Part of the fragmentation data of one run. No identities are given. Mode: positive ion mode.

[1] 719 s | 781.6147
mass       intensity
=====================
779.515    6
781.614    100

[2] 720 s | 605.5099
mass       intensity
=====================
282.276    5
295.310    7
323.342    5
605.511    100

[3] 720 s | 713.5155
mass       intensity
=====================
228.205    4
283.262    4
713.517    100

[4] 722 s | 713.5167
mass       intensity
=====================
283.265    9
309.280    6
311.290    5
713.516    100

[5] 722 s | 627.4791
mass       intensity
=====================
255.232    7
269.245    15
283.263    100
284.265    25
297.279    14
298.281    7
311.295    19
370.332    28
371.329    8
627.478    46

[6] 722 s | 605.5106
mass       intensity
=====================
282.280    7
295.312    6
551.502    7
605.512    100

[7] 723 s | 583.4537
mass       intensity
=====================
581.448    3
583.453    100

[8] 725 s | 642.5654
mass       intensity
=====================
255.230    7
283.263    100
284.267    19
285.269    5
311.292    7
312.299    5
640.577    3
642.563    6

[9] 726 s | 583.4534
mass       intensity
=====================
283.265    3
583.455    100

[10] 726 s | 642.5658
mass       intensity
=====================
255.232    11
256.235    6
283.263    100
284.266    26
285.270    4
311.295    14
312.295    4
640.584    3
642.558    7

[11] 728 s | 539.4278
mass       intensity
=====================
539.427    100

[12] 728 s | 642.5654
mass       intensity
=====================
227.200    3
255.231    6
256.235    3
283.262    100
284.266    25
311.293    8
312.298    2
642.569    4

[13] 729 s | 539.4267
mass       intensity
=====================
539.426    100

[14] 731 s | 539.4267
mass       intensity
=====================
539.426    100

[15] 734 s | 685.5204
mass       intensity
=====================
227.198    6
682.560    8
685.522    100

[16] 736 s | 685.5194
mass       intensity
=====================
171.137    5
227.198    5
682.561    8
683.564    6
685.520    100

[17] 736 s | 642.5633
mass       intensity
=====================
227.199    5
255.230    8
283.263    100
284.264    25
311.293    11
639.606    6

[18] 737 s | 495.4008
mass       intensity
=====================
494.565    12
495.401    100
495.571    5

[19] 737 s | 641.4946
mass       intensity
=====================
200.172    2
255.231    3
283.263    42
284.265    10
311.294    7
312.298    3
638.541    4
638.603    3
639.608    3
641.496    100

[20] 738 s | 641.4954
mass       intensity
=====================
255.231    5
283.262    75
284.266    13
311.293    19
312.298    7
638.540    5
638.607    5
639.534    4
639.610    5
641.496    100

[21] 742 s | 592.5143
mass       intensity
=====================
171.138    36
172.141    4
185.152    7
199.170    100
200.174    16

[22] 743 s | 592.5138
mass       intensity
=====================
171.138    100
172.142    12
185.151    5
199.169    27
200.171    7

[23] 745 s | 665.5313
mass       intensity
=====================
283.262    100
284.264    11
297.278    3
309.278    19
310.281    4
311.293    73
312.297    10
607.555    4
663.544    6
665.532    17

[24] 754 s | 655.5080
mass       intensity
=====================
283.260    5
655.510    100

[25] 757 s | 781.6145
mass       intensity
=====================
481.350    22
482.350    5
779.598    12
781.615    100

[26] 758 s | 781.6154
mass       intensity
=====================
481.349    21
482.350    9
483.353    2
779.602    3
781.616    100

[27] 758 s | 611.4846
mass       intensity
=====================
283.258    2
611.485    100

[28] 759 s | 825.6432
mass       intensity
=====================
525.375    5
825.641    100

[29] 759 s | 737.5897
mass       intensity
=====================
437.324    39
438.327    9
439.333    2
737.591    100

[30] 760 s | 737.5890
mass       intensity
=====================
437.324    50
438.329    14
737.588    100

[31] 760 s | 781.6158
mass       intensity
=====================
481.351    28
482.351    5
781.616    100

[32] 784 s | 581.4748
mass       intensity
=====================
581.475    100

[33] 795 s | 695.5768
mass       intensity
=====================
309.277    33
310.281    10
311.293    22
312.301    17
695.577    100

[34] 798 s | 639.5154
mass       intensity
=====================
283.262    14
311.294    12
579.539    5
639.516    100

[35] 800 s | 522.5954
mass       intensity
=====================
270.316    5
522.594    100

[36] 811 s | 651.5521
mass       intensity
=====================
283.261    15
284.265    5
311.297    8
370.332    5
651.549    100

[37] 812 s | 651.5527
mass       intensity
=====================
255.234    3
283.263    8
311.295    7
398.363    5
649.526    5
651.553    100

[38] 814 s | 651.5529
mass       intensity
=====================
269.247    4
270.247    3
283.263    16
311.292    9
370.332    4
648.523    3
651.555    100

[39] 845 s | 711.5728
mass       intensity
=====================
709.596    11
711.572    100

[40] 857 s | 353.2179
mass       intensity
=====================
124.087    15
148.087    45
149.089    6
189.111    5
230.140    100
231.142    13

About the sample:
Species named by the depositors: Homo sapiens
Instrument: maXis
Health: no asthma
Material: child mattress dust
Title: Mattress Dust
